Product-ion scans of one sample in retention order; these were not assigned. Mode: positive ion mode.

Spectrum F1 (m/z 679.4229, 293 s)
x = { 95.0856, 107.0853, 109.1008, 121.1013, 123.1158, 137.1329, 149.1312, 161.1325, 163.1477, 165.1634, 175.1476, 189.1631, 245.2257, 246.2285, 263.2365, 264.2417, 337.2733, 338.2747 };
rel_int = { 10, 8, 16, 8, 9, 8, 10, 10, 8, 7, 9, 11, 60, 10, 100, 14, 67, 13 };

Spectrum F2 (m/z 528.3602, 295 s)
x = { 133.1028, 135.1182, 147.1178, 149.1320, 161.1342, 175.1466, 177.1285, 189.1245, 189.1598, 201.1608, 211.1454, 215.1790, 218.0830, 229.1535, 236.0923, 250.1107, 339.2687, 492.3083 };
rel_int = { 23, 25, 21, 37, 30, 35, 33, 19, 18, 48, 23, 46, 20, 19, 100, 18, 51, 65 };

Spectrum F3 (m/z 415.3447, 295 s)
x = { 119.0849, 145.1010, 147.1160, 159.1151, 171.1173, 173.1322, 199.1471, 213.1641, 215.1805, 227.1791, 239.1774, 241.1934, 254.2011, 255.2088, 289.2201, 315.2287, 397.3076, 398.3129 };
rel_int = { 14, 24, 13, 23, 12, 17, 25, 24, 14, 33, 16, 17, 18, 19, 15, 13, 100, 19 };

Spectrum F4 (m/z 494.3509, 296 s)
x = { 104.1066, 124.9996, 138.1313, 141.0638, 151.0732, 165.0918, 177.0933, 184.0734, 185.0781, 195.0118, 196.0598, 290.2823, 291.2992, 299.2557, 312.2572, 336.2900, 337.2950, 435.2783 };
rel_int = { 16, 7, 5, 11, 4, 5, 5, 100, 8, 4, 5, 6, 4, 4, 4, 8, 6, 4 };

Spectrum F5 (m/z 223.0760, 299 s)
x = { 169.0343, 178.9597, 191.0027, 196.9786, 207.0306, 209.0118, 210.0162, 215.0011 };
rel_int = { 17, 14, 100, 15, 57, 92, 24, 15 };

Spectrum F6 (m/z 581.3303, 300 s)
x = { 95.0862, 109.1001, 121.1002, 123.1160, 133.0998, 135.1162, 147.1169, 149.1318, 151.1469, 161.1331, 163.1481, 175.1479, 245.2260, 246.2300, 263.2373, 264.2418, 337.2729, 338.2773 };
rel_int = { 10, 23, 9, 10, 8, 7, 11, 11, 8, 9, 14, 11, 65, 14, 100, 25, 42, 9 };

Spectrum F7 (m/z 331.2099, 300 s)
x = { 149.0591, 173.0599, 183.0801, 187.0757, 191.1056, 197.0957, 203.1077, 205.1229, 215.1070, 216.1093, 217.1226, 225.1284, 229.1225, 243.1377, 267.1752, 268.1776, 285.1852, 286.1900 };
rel_int = { 8, 16, 9, 8, 25, 29, 9, 8, 100, 13, 11, 32, 20, 28, 32, 11, 55, 9 };

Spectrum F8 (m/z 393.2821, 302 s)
x = { 197.0938, 215.1056, 217.1230, 225.1237, 229.1137, 243.1347, 245.1546, 267.1737, 278.1237, 285.1842, 286.1848, 307.1673, 308.1711, 309.1834, 331.1937, 353.1724, 354.1759, 371.1842 };
rel_int = { 4, 12, 4, 6, 4, 6, 5, 16, 4, 16, 3, 44, 13, 4, 5, 100, 24, 12 };

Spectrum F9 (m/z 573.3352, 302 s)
x = { 98.9841, 155.0104, 173.0211, 239.2379, 261.0378, 313.2736, 314.2774, 315.2812, 335.0749 };
rel_int = { 6, 14, 3, 4, 3, 100, 22, 2, 2 };

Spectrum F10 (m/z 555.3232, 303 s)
x = { 95.0844, 98.9826, 109.0303, 109.1026, 155.0094, 156.0130, 221.2261, 239.2353, 243.0233, 299.0570, 313.2737, 314.2744, 317.0649 };
rel_int = { 3, 13, 2, 3, 100, 5, 3, 7, 2, 3, 36, 8, 6 };

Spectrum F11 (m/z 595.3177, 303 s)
x = { 142.9397, 176.9913, 184.0726, 195.0029, 203.0533, 239.2361, 265.0093, 283.0189, 284.0200, 313.2723, 314.2763, 353.2654, 357.0565, 415.2202, 416.2302, 433.2372, 434.2408, 577.2722 };
rel_int = { 4, 13, 5, 8, 22, 7, 34, 86, 7, 100, 24, 10, 11, 53, 8, 26, 8, 9 };

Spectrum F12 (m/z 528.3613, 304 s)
x = { 135.1166, 147.1167, 149.1317, 159.1163, 161.1324, 175.1491, 201.1637, 211.1486, 215.1800, 218.0813, 229.1595, 229.1947, 236.0920, 321.2577, 339.2681, 340.2715, 492.3100, 493.3138 };
rel_int = { 13, 10, 9, 10, 14, 9, 15, 13, 28, 9, 17, 10, 40, 26, 54, 15, 100, 31 };

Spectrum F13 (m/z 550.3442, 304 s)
x = { 93.0678, 184.0726, 203.1435, 215.1808, 236.0914, 328.1529, 340.2679, 397.2716, 492.3120, 493.3203, 494.0110, 514.2828, 523.2957, 531.2601, 532.3005, 533.3066, 534.3052, 548.2597 };
rel_int = { 3, 9, 5, 4, 5, 4, 3, 3, 9, 5, 4, 6, 3, 3, 100, 29, 7, 11 };

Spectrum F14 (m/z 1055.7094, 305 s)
x = { 321.2574, 339.2679, 492.3088, 493.3127, 494.3181, 510.3188, 511.3219, 512.3281, 528.3302, 529.3359 };
rel_int = { 2, 8, 100, 32, 5, 33, 10, 2, 23, 7 };

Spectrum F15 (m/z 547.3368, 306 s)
x = { 149.1296, 173.1296, 184.0721, 215.1820, 229.1550, 236.0921, 321.2574, 330.1678, 339.2719, 397.2745, 492.3113, 493.3135, 494.0031, 504.2651, 530.2585, 531.2587, 532.3029, 533.3059 };
rel_int = { 10, 8, 13, 8, 8, 9, 11, 7, 18, 8, 43, 13, 10, 7, 14, 9, 100, 14 };

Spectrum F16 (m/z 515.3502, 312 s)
x = { 107.0853, 109.1017, 121.1023, 133.1007, 135.1158, 145.1007, 147.1152, 149.1327, 159.1167, 161.1323, 163.1486, 173.1335, 177.1636, 187.1489, 243.2112, 261.2225, 262.2263, 335.2564 };
rel_int = { 13, 12, 20, 12, 22, 12, 15, 27, 16, 13, 14, 23, 12, 13, 17, 100, 15, 14 };

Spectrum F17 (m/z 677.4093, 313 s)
x = { 203.0495, 347.0931, 347.1639, 365.1054, 421.1310, 515.3170, 516.3201, 675.3790 };
rel_int = { 6, 10, 7, 13, 15, 100, 23, 4 };

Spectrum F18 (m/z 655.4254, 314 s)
x = { 95.0848, 97.0998, 109.1025, 123.1157, 137.1339, 145.0509, 163.0574, 221.2259, 239.2364, 240.2398, 257.2475, 258.2487, 313.2733, 314.2761, 331.2841 };
rel_int = { 5, 2, 8, 2, 4, 4, 3, 5, 60, 13, 11, 2, 100, 17, 10 };

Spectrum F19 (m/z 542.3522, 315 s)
x = { 104.1066, 105.1078, 146.9807, 184.0718, 337.2061, 337.2743, 338.2765, 473.2004, 483.2472, 484.2502, 485.2468 };
rel_int = { 33, 3, 25, 3, 2, 15, 3, 3, 100, 30, 2 };

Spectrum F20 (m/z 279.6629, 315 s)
x = { 86.0983, 104.1059, 105.0693, 109.1010, 112.9907, 124.9981, 136.9310, 149.0122, 154.9407, 162.9497, 172.9541, 184.0733, 190.9632, 192.9570, 198.9692, 216.9797, 228.9763, 258.0415 };
rel_int = { 10, 42, 9, 11, 26, 28, 12, 20, 13, 13, 27, 100, 70, 12, 25, 62, 25, 8 };

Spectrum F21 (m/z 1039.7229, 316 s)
x = { 104.1055, 105.1086, 184.0737, 185.0756, 483.2505, 502.3330, 503.3285, 520.3383, 521.3431, 522.3453, 542.3198, 543.3227 };
rel_int = { 14, 3, 33, 2, 5, 7, 4, 100, 23, 4, 11, 3 };

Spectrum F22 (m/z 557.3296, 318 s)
x = { 95.0849, 97.1014, 109.1004, 123.1164, 127.0384, 137.1318, 165.1623, 191.0003, 221.2263, 239.2370, 240.2399, 257.2474, 258.2531, 275.2577, 313.2733, 314.2766, 315.2799 };
rel_int = { 10, 3, 10, 7, 2, 4, 2, 5, 6, 53, 10, 16, 2, 2, 100, 23, 2 };

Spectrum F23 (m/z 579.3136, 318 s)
x = { 149.0188, 155.0121, 212.9851, 230.9936, 249.0023, 313.2704, 339.2876, 341.0502, 353.2653, 354.2710, 355.2704, 445.2926, 481.3144 };
rel_int = { 3, 3, 3, 14, 14, 2, 2, 6, 100, 23, 4, 2, 4 };

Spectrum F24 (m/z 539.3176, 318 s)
x = { 95.0849, 99.0436, 109.0257, 109.1004, 111.0419, 123.1177, 127.0382, 132.9949, 148.9896, 151.0047, 172.9915, 191.0006, 209.0143, 239.2357, 240.2393, 257.2500, 313.2743, 314.2737 };
rel_int = { 13, 13, 42, 17, 26, 14, 44, 29, 10, 22, 24, 100, 29, 55, 17, 12, 65, 11 };

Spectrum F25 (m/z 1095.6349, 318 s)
x = { 191.0011, 209.0126, 239.2375, 240.2425, 257.2457, 265.0388, 313.2727, 539.2864, 540.2904, 541.2903 };
rel_int = { 6, 4, 25, 4, 2, 2, 11, 100, 27, 7 };

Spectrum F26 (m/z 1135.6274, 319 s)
x = { 230.9930, 249.0027, 341.0503, 353.2658, 354.2698, 355.2781, 539.2880, 561.2691, 579.2802, 580.2812, 581.2823 };
rel_int = { 5, 4, 5, 80, 19, 3, 4, 3, 100, 23, 10 };

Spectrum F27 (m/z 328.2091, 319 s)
x = { 95.0468, 103.0539, 104.0539, 105.0677, 107.0860, 124.0771, 129.0755, 131.0488, 132.0503, 135.0419, 144.0110, 152.1053, 157.0630, 161.0600, 162.0643, 167.1293, 168.1314, 202.0926 };
rel_int = { 3, 63, 5, 4, 3, 4, 5, 100, 13, 9, 3, 6, 5, 20, 5, 5, 4, 3 };

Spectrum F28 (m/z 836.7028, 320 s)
x = { 101.0113, 114.0904, 123.0811, 123.1123, 133.1007, 145.1010, 157.1014, 207.1352, 225.1692, 231.2045, 253.1887, 254.2007, 261.2215, 271.2073, 291.1901, 582.8500, 583.2999, 724.7706 };
rel_int = { 22, 55, 24, 22, 23, 34, 36, 24, 21, 21, 51, 49, 41, 40, 22, 100, 25, 22 };

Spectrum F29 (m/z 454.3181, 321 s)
x = { 95.0836, 119.0797, 131.0847, 139.1105, 145.0992, 155.0100, 175.1138, 175.1452, 176.1149, 187.1406, 189.1641, 203.1798, 239.2389, 257.2442, 258.2488, 282.2777, 313.2730, 314.2765 };
rel_int = { 7, 3, 3, 4, 3, 10, 8, 4, 3, 3, 3, 5, 5, 17, 3, 6, 100, 23 };

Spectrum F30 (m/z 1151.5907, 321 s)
x = { 339.2858, 375.0222, 577.2232, 579.2809, 595.1409, 595.2451, 596.2496, 597.2441, 598.2496, 601.2512, 613.2524, 614.2647, 615.2661, 636.2747, 926.5160 };
rel_int = { 3, 3, 5, 2, 4, 100, 33, 9, 3, 2, 20, 5, 2, 4, 2 };

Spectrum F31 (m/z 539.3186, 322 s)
x = { 95.0854, 99.0430, 109.0285, 109.1003, 111.0428, 127.0380, 132.9948, 151.0061, 172.9945, 191.0014, 209.0088, 239.2342, 313.2719, 537.3033 };
rel_int = { 4, 2, 6, 3, 5, 7, 6, 2, 3, 8, 3, 7, 4, 100 };

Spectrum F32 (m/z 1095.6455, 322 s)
x = { 109.0300, 111.0425, 127.0377, 191.0015, 209.0095, 239.2364, 240.2387, 257.2496, 313.2747, 314.2749, 537.3002, 538.3058, 539.2884, 540.2891, 541.2861 };
rel_int = { 2, 3, 2, 8, 6, 35, 4, 2, 12, 3, 56, 20, 100, 23, 10 };

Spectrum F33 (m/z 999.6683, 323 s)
x = { 173.1326, 175.1478, 187.1462, 191.1440, 191.1786, 201.1641, 203.1798, 235.1326, 391.3002, 409.3114, 419.2917, 435.2879, 437.3062, 438.3079, 439.3165, 453.3020, 455.3138, 481.2929 };
rel_int = { 25, 22, 47, 20, 34, 46, 33, 82, 42, 30, 23, 38, 100, 36, 19, 31, 34, 40 };

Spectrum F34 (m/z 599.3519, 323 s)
x = { 107.0877, 121.0995, 135.1156, 155.0107, 173.0217, 187.1450, 189.1602, 247.2396, 261.0370, 265.2520, 270.9883, 284.9887, 302.9884, 332.2249, 335.0732, 339.2894, 340.2888, 597.2480 };
rel_int = { 3, 3, 6, 13, 7, 3, 4, 3, 3, 7, 4, 3, 3, 3, 4, 100, 19, 5 };

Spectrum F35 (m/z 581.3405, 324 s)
x = { 115.0350, 121.1010, 135.1180, 149.0230, 155.0097, 207.0626, 230.9955, 249.0041, 265.2535, 339.2903, 341.0503, 353.1973, 353.2648, 354.2693, 355.2693, 395.2740, 396.2813, 579.2610 };
rel_int = { 5, 3, 6, 5, 20, 5, 11, 16, 5, 12, 6, 3, 100, 34, 8, 5, 3, 4 };

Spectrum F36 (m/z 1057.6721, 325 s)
x = { 184.0703, 185.0782, 189.1410, 199.1477, 335.2523, 392.3148, 419.2862, 429.1947, 454.2945, 496.3406, 501.3509, 502.3535, 520.3360, 541.3162, 595.2385, 596.2559, 601.2606, 602.2551 };
rel_int = { 74, 37, 40, 40, 34, 35, 35, 45, 34, 64, 100, 31, 39, 45, 43, 34, 43, 33 };

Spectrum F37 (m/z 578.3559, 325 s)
x = { 115.0371, 135.1129, 146.9720, 149.0210, 155.0099, 212.9803, 216.9823, 230.9914, 245.1526, 249.0046, 313.2019, 313.2672, 323.0417, 331.2076, 341.0487, 353.2654, 354.2657, 355.2687 };
rel_int = { 4, 4, 3, 3, 4, 3, 3, 15, 4, 13, 3, 5, 5, 4, 9, 100, 19, 3 };

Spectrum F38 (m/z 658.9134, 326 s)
x = { 114.0893, 124.1096, 126.1260, 127.0378, 137.1304, 147.1164, 161.1271, 173.1324, 255.2079, 256.2198, 376.9891, 416.3502, 417.3586, 479.1375, 587.3162, 601.2652, 649.8811, 650.3736 };
rel_int = { 20, 21, 33, 21, 20, 25, 70, 23, 39, 21, 26, 100, 40, 28, 34, 22, 38, 34 };

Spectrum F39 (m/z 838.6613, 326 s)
x = { 107.0825, 114.0897, 121.0977, 145.1006, 147.1178, 159.1169, 161.1314, 173.1347, 255.2104, 256.2141, 261.2234, 277.2144, 433.2533, 695.4838, 820.5993, 821.5931, 822.6090, 836.6557 };
rel_int = { 6, 24, 7, 10, 13, 7, 27, 10, 100, 19, 19, 7, 7, 13, 26, 15, 8, 9 };

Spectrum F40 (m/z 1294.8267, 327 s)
x = { 109.1011, 114.0917, 145.0485, 243.2106, 255.2105, 256.2159, 261.2218, 273.2197, 369.2417, 387.2526, 398.3443, 399.3408, 405.2629, 416.3528, 417.3569, 423.2742, 838.6139, 839.6215 };
rel_int = { 8, 10, 14, 8, 38, 16, 21, 30, 14, 7, 29, 12, 19, 100, 29, 24, 28, 13 };

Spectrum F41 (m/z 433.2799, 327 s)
x = { 101.0615, 107.0857, 147.1165, 155.0783, 159.1164, 165.0913, 177.1662, 204.1081, 221.2038, 256.2167, 263.1001, 273.2222, 331.2240, 332.2274, 355.2293, 356.2215, 373.2372, 398.3037 };
rel_int = { 19, 16, 43, 18, 18, 56, 20, 16, 16, 18, 19, 31, 100, 28, 58, 25, 100, 17 };

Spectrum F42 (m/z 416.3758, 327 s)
x = { 126.1232, 133.1024, 145.1015, 147.1162, 161.1316, 185.1393, 187.1453, 189.1228, 196.0622, 199.1518, 215.1799, 255.2103, 256.2167, 273.2215, 274.2227, 357.2316, 398.3424, 399.3504 };
rel_int = { 13, 17, 17, 26, 100, 13, 14, 12, 12, 11, 13, 58, 19, 91, 23, 19, 29, 22 };

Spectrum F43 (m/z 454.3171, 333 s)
x = { 95.0872, 98.9837, 123.1149, 155.0115, 239.2379, 282.2788, 283.2878, 313.2739, 314.2751, 315.2794 };
rel_int = { 2, 3, 2, 4, 3, 15, 3, 100, 24, 3 };

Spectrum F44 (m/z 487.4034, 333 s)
x = { 98.9823, 155.0139, 162.1207, 165.0909, 173.0279, 178.0276, 184.0745, 196.0611, 280.2983, 313.2731, 314.2811, 326.3082, 372.2523, 420.1907, 449.2058, 472.3141, 485.2929, 485.3410 };
rel_int = { 8, 12, 6, 8, 8, 6, 11, 7, 7, 100, 15, 7, 6, 6, 10, 11, 8, 7 };

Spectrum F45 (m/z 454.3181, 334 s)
x = { 109.1008, 155.0100, 239.2363, 282.2799, 283.2825, 313.2725, 314.2769 };
rel_int = { 2, 4, 4, 19, 4, 100, 19 };

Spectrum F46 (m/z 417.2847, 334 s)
x = { 95.0819, 107.0813, 119.0846, 135.1179, 161.1344, 213.9381, 213.9566, 244.9475, 269.9800, 288.9564, 295.1516, 296.1613, 315.2321, 316.2313, 324.1439, 339.2288, 357.2500, 399.3200 };
rel_int = { 12, 8, 7, 7, 10, 8, 14, 9, 8, 7, 7, 7, 100, 18, 11, 7, 9, 7 };

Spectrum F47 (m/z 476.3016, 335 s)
x = { 120.9653, 165.0920, 176.9940, 179.0704, 190.9659, 195.0004, 196.0618, 218.9932, 246.9870, 313.2717, 314.2775, 335.2606, 353.2702, 354.2675, 415.2170, 433.2316, 434.2337, 449.1936 };
rel_int = { 7, 100, 7, 5, 5, 20, 8, 4, 5, 50, 16, 7, 8, 4, 7, 72, 21, 9 };

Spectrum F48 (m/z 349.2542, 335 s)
x = { 81.0729, 95.0802, 97.1030, 98.9748, 109.1041, 116.9883, 134.9955, 153.0057, 255.2064, 265.1461, 266.1464, 283.1597, 287.1689, 305.1818, 306.1877, 308.1660, 323.1792, 325.1660 };
rel_int = { 25, 30, 25, 86, 20, 94, 100, 26, 19, 25, 25, 22, 20, 58, 45, 26, 20, 41 };

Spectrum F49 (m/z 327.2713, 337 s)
x = { 79.0538, 81.0678, 91.0526, 93.0688, 95.0846, 98.9746, 105.0689, 106.0736, 107.0846, 109.1004, 119.0844, 121.1004, 123.1173, 133.0999, 135.1172, 147.1173, 149.1337, 267.1652 };
rel_int = { 13, 16, 43, 63, 100, 7, 37, 6, 51, 38, 15, 47, 7, 16, 22, 9, 10, 17 };

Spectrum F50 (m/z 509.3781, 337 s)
x = { 95.0822, 98.9739, 134.9971, 153.0084, 192.1074, 265.1504, 283.1621, 305.1777, 307.1552, 308.1591, 323.1876, 325.1722, 346.2342, 346.7290, 347.1923, 348.1868, 365.1988, 425.2190 };
rel_int = { 27, 46, 21, 20, 47, 28, 24, 50, 100, 24, 48, 77, 18, 14, 28, 19, 79, 39 };

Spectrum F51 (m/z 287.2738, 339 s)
x = { 79.0547, 91.0529, 93.0687, 95.0850, 104.1065, 107.0839, 109.1014, 121.0998, 123.1142, 137.1342, 154.9415, 162.9468, 184.0709, 185.0765, 190.9649, 198.9663, 210.9655, 216.9781 };
rel_int = { 9, 14, 40, 100, 22, 28, 67, 26, 10, 8, 8, 11, 47, 8, 13, 14, 8, 39 };

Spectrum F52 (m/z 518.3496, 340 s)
x = { 86.0959, 104.1059, 146.9808, 184.0737, 216.9776, 313.2722, 314.2737, 415.2343, 459.2467, 460.2509, 461.2513, 478.3268 };
rel_int = { 2, 34, 21, 6, 2, 24, 4, 3, 100, 20, 4, 4 };

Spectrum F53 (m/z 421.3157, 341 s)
x = { 110.0712, 111.0581, 128.0697, 135.0773, 146.0817, 151.0757, 161.1355, 165.0912, 166.0997, 175.1107, 191.1096, 205.1199, 385.3751, 386.1898, 386.3537, 403.3690, 419.1540, 419.2770 };
rel_int = { 20, 24, 74, 16, 58, 34, 13, 72, 20, 13, 24, 16, 16, 16, 16, 29, 18, 100 };

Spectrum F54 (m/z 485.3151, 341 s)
x = { 95.0841, 98.9839, 109.0998, 155.0099, 173.0209, 239.2394, 257.2487, 313.2739, 314.2773 };
rel_int = { 3, 8, 3, 14, 7, 3, 3, 100, 19 };

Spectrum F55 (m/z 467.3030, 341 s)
x = { 98.9849, 109.1000, 121.1012, 149.0956, 150.0974, 155.0103, 174.1041, 175.1118, 187.1430, 189.1286, 190.1304, 196.0595, 203.1408, 239.2273, 313.2743, 314.2731, 317.2104, 411.3624 };
rel_int = { 7, 5, 5, 100, 15, 22, 5, 23, 9, 87, 23, 5, 13, 4, 19, 4, 4, 7 };

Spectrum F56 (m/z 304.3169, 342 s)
x = { 91.0524, 92.0541, 93.0694, 105.0675, 106.0846, 107.0830, 119.0842, 134.1053, 159.1186, 161.1351, 180.9282, 189.1680, 190.9630, 212.2352, 213.2412, 228.9795, 246.9878, 247.1693 };
rel_int = { 43, 4, 3, 9, 3, 3, 7, 3, 4, 3, 3, 3, 11, 100, 18, 5, 6, 3 };

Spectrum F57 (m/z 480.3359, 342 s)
x = { 95.0835, 107.0878, 109.1007, 111.1139, 121.1012, 135.1154, 163.1445, 164.0814, 165.0904, 166.0919, 177.1735, 184.0753, 205.1303, 247.2443, 308.2974, 339.2896, 340.2940, 341.2999 };
rel_int = { 10, 10, 11, 8, 6, 12, 7, 6, 100, 6, 6, 7, 7, 6, 8, 95, 15, 8 };

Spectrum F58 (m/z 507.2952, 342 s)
x = { 97.1027, 135.1165, 136.9118, 140.0688, 176.9687, 176.9915, 184.0745, 195.0009, 232.0783, 269.0364, 270.0455, 313.2738, 314.2694, 331.2219, 353.2546, 425.3752, 433.2371, 489.2498 };
rel_int = { 5, 5, 4, 7, 5, 32, 13, 100, 4, 7, 4, 50, 10, 5, 7, 4, 4, 4 };

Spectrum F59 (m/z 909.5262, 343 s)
x = { 155.0723, 184.0682, 208.0612, 261.2213, 335.2533, 421.2858, 428.2034, 433.2566, 453.2951, 508.2476, 541.2238, 630.9578, 631.2335, 664.3659, 681.3443, 682.3517, 683.3257, 907.4528 };
rel_int = { 49, 46, 45, 31, 39, 40, 31, 63, 32, 33, 33, 37, 50, 33, 100, 33, 32, 37 };

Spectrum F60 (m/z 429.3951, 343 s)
x = { 116.0352, 121.1019, 123.0426, 133.0648, 137.0588, 145.0609, 147.1172, 149.0965, 149.1326, 171.1184, 174.1049, 175.1107, 189.1260, 190.1295, 203.1446, 229.1583, 411.2826, 427.2760 };
rel_int = { 5, 7, 5, 6, 7, 14, 9, 100, 6, 6, 6, 8, 47, 12, 7, 5, 6, 13 };

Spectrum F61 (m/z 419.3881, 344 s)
x = { 86.0971, 107.0843, 124.0723, 135.1194, 138.0886, 148.1215, 161.1300, 165.0898, 178.1206, 328.2624, 329.2611, 356.3268, 383.3387, 384.3263, 385.3248, 401.3516, 402.3560, 403.3683 };
rel_int = { 16, 13, 11, 11, 13, 16, 14, 14, 13, 29, 10, 12, 17, 100, 27, 96, 20, 15 };

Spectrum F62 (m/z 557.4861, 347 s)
x = { 95.0848, 105.0689, 119.0851, 123.1159, 131.0851, 145.1005, 147.1152, 161.1322, 173.1317, 175.1471, 189.1612, 201.1621, 211.1454, 217.1926, 231.2099, 245.2249, 279.2297, 539.4489 };
rel_int = { 30, 32, 36, 30, 33, 43, 47, 50, 37, 100, 34, 36, 37, 31, 34, 46, 37, 38 };

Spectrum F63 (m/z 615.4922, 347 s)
x = { 301.2124, 302.2169, 319.2238, 320.2264, 321.2289, 335.1891, 337.2187, 353.2005 };
rel_int = { 21, 5, 100, 18, 3, 7, 2, 3 };

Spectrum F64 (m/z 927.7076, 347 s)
x = { 184.0732, 317.1769, 318.1798, 335.1884, 336.1916, 337.1913, 353.1987, 354.2019, 358.2062, 371.2099, 372.2129, 595.4035, 596.4020, 597.4080, 613.4078, 614.4175, 631.4238, 632.4207 };
rel_int = { 3, 12, 3, 100, 23, 3, 98, 10, 4, 22, 6, 29, 13, 4, 19, 6, 10, 6 };

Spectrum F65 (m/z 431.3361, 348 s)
x = { 95.0875, 106.0474, 116.0341, 121.0964, 145.0597, 147.1177, 163.0742, 184.0770, 233.2217, 240.1023, 251.2344, 280.2571, 298.2751, 331.2224, 339.2172, 353.1969, 355.2319, 373.2222 };
rel_int = { 13, 29, 26, 18, 100, 15, 11, 17, 14, 11, 33, 17, 14, 43, 18, 15, 14, 11 };

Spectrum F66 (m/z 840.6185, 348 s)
x = { 126.1002, 146.9799, 156.0741, 163.1464, 255.2068, 339.2884, 459.2346, 485.2625, 486.2660, 487.2759, 544.2494, 544.3372, 545.2797, 545.3375, 546.3397, 598.4469, 837.4754, 838.6081 };
rel_int = { 5, 40, 5, 5, 5, 26, 5, 79, 29, 10, 6, 100, 5, 29, 14, 6, 5, 8 };

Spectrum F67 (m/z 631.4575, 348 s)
x = { 184.0724, 317.1784, 318.1805, 319.1847, 319.2286, 333.2378, 334.2418, 335.1886, 336.1916, 337.1967, 343.2076, 353.1988, 354.2035, 376.2137, 472.2101 };
rel_int = { 3, 20, 7, 2, 7, 25, 4, 100, 22, 4, 2, 60, 15, 3, 4 };

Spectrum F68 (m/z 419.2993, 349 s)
x = { 93.0705, 96.0913, 109.0995, 110.0649, 136.0697, 315.2243, 317.1741, 317.2379, 335.1888, 336.1966, 339.2131, 341.2443, 353.1997, 359.2684, 384.3264, 385.3262, 417.2203, 417.2565 };
rel_int = { 10, 10, 11, 10, 9, 12, 13, 14, 100, 13, 9, 10, 40, 11, 15, 12, 10, 19 };

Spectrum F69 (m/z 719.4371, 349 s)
x = { 121.0996, 129.1045, 193.1250, 243.0829, 251.1230, 285.0973, 285.1675, 307.2241, 308.2258, 343.2214, 344.2218, 373.1764, 421.1839, 469.1986, 469.2713, 470.2080, 491.2616, 492.2646 };
rel_int = { 5, 4, 7, 10, 10, 6, 4, 11, 4, 9, 5, 4, 5, 38, 4, 7, 100, 24 };

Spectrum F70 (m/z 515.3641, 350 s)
x = { 109.1002, 121.0963, 133.0980, 147.1158, 161.1331, 163.1494, 175.1082, 175.1516, 193.1188, 211.1350, 245.2305, 267.1003, 267.1595, 285.0984, 479.3062, 497.3239, 498.3252, 513.3472 };
rel_int = { 15, 9, 9, 13, 9, 7, 15, 10, 9, 17, 13, 10, 11, 31, 8, 100, 26, 15 };

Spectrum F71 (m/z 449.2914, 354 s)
x = { 91.0558, 95.0862, 107.0861, 109.1007, 112.9990, 123.1145, 133.0998, 135.1165, 147.1146, 151.0756, 161.1272, 169.0260, 179.1781, 191.1025, 205.1225, 263.2362, 337.2728, 338.2763 };
rel_int = { 8, 18, 6, 8, 26, 5, 8, 5, 5, 7, 5, 12, 6, 5, 6, 12, 100, 29 };

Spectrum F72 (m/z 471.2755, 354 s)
x = { 95.0870, 107.0877, 132.0439, 134.0580, 134.9812, 153.0401, 160.0402, 163.0709, 175.1507, 178.0499, 196.0602, 197.0628, 201.1718, 263.2387, 337.2715, 338.2751, 372.2526, 454.2978 };
rel_int = { 4, 2, 2, 9, 8, 4, 8, 2, 3, 50, 100, 6, 2, 3, 16, 4, 6, 3 };

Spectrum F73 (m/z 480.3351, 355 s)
x = { 95.0832, 98.9837, 109.1014, 111.1152, 121.0987, 135.1172, 149.1313, 155.0102, 165.0905, 166.0955, 205.1234, 216.0629, 265.2548, 308.2940, 309.2972, 339.2879, 340.2917, 341.2946 };
rel_int = { 3, 3, 3, 2, 3, 3, 2, 4, 17, 2, 5, 3, 4, 21, 4, 100, 20, 4 };

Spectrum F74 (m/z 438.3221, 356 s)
x = { 98.9840, 155.0095, 266.2834, 267.2869, 268.2960, 284.2939, 285.3009, 364.2615, 420.2904 };
rel_int = { 3, 7, 100, 19, 3, 23, 4, 5, 2 };

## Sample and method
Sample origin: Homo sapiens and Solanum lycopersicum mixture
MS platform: maXis
Material: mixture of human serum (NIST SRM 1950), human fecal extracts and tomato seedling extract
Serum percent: 0
Extract: 70/30 methanol/water, SPE Oasis HLB
Data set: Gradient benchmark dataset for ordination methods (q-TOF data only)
